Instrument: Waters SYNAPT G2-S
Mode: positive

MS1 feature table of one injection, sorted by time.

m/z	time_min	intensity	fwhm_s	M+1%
489.663	10.19	6.4e2	3	-
383.252	10.26	7.0e2	9	-
280.100	10.34	5.6e2	3	-
1004.334	10.37	7.2e2	5	43
194.117	10.37	5.5e2	1	-
502.671	10.37	8.2e2	5	-
302.292	10.37	5.2e2	1	-
285.290	10.39	1.6e3	3	-
384.564	10.39	5.4e2	3	-
302.289	10.43	7.5e2	11	-
230.248	10.46	8.4e2	8	-
280.096	10.50	6.5e2	6	-
528.179	10.53	6.2e2	2	-
528.682	10.54	5.9e2	1	-
502.671	10.55	6.5e2	3	-
1054.351	10.55	2.0e3	7	-
384.566	10.56	5.1e2	6	35
527.679	10.56	1.7e3	7	-
383.272	10.57	7.4e2	1	36
1055.355	10.58	9.3e2	4	-
768.122	10.59	8.6e2	4	-
311.126	10.59	1.0e3	5	-
383.269	10.60	8.3e2	4	23
528.180	10.60	7.4e2	5	-
384.565	10.61	6.6e2	3	-
1054.358	10.62	1.7e3	2	-
343.297	10.62	5.6e2	3	-
768.121	10.63	9.0e2	7	-
428.036	10.63	8.0e2	5	-
515.679	10.63	7.5e2	4	39
1030.349	10.63	6.7e2	3	39
343.293	10.63	7.5e2	2	-
1054.357	10.67	9.2e2	2	-
384.564	10.67	5.3e2	3	-
268.264	10.73	7.7e3	5	21
393.309	10.73	7.3e3	7	26
409.283	10.73	5.0e3	7	26
371.327	10.73	4.9e3	4	27
528.180	10.74	6.5e2	4	-
280.097	10.78	8.6e2	17	-
284.332	10.78	5.6e2	8	-
228.269	10.79	7.4e2	5	-
527.680	10.80	8.4e2	10	-
98.976	10.84	1.8e3	65	7
288.254	10.85	7.0e2	4	-
329.316	10.85	5.4e3	6	24
230.248	10.93	5.9e2	3	-
428.035	10.93	5.6e2	1	-
372.330	10.94	5.1e2	12	-
161.060	10.95	5.1e2	2	-
346.310	10.96	6.1e2	6	-
1054.357	10.99	5.6e2	5	62
503.679	10.99	9.7e2	6	-
337.105	11.00	5.1e2	5	-
1006.350	11.01	6.4e2	10	-
244.227	11.02	7.0e2	7	-
285.290	11.05	7.0e2	9	-
311.126	11.05	6.8e2	2	-
768.126	11.08	6.7e2	1	-
230.090	11.09	1.1e3	7	-
151.039	11.09	1.0e3	3	8
301.284	11.10	5.1e2	8	-
229.086	11.10	5.6e3	10	-
768.118	11.11	7.0e2	4	-
355.152	11.13	7.8e2	4	-
269.270	11.14	5.2e2	1	-
161.060	11.15	6.5e2	4	-
343.295	11.16	6.0e2	2	-
269.265	11.16	5.5e2	1	-
354.285	11.16	9.8e2	4	-
410.285	11.17	6.1e2	9	-
269.267	11.18	9.1e2	12	-
346.311	11.18	6.0e2	4	-
381.251	11.18	5.4e2	10	-
285.292	11.18	5.4e2	5	-
394.316	11.26	5.8e2	1	-
354.286	11.30	6.8e2	5	39
768.119	11.33	5.5e2	4	-
301.285	11.34	5.7e2	7	-
151.039	11.38	7.7e2	2	-
297.241	11.39	8.9e2	8	-
527.681	11.39	5.6e2	1	-
399.179	11.40	7.5e2	5	-
330.319	11.40	6.9e2	3	-
371.328	11.41	6.5e2	4	-
381.252	11.41	5.8e2	2	-
381.250	11.46	5.8e2	3	-
510.686	11.46	1.2e3	15	27
445.219	11.48	5.6e2	1	43
284.334	11.49	5.7e2	2	-
384.565	11.49	6.3e2	2	-
467.203	11.50	8.2e2	3	-
244.227	11.50	7.0e2	6	-
445.224	11.50	6.2e2	3	-
511.188	11.52	6.6e2	1	-
768.125	11.53	6.1e2	3	-
297.238	11.53	5.2e2	3	-
1020.365	11.53	9.0e2	9	-
258.279	11.56	9.6e2	3	-
230.089	11.56	8.1e2	10	-
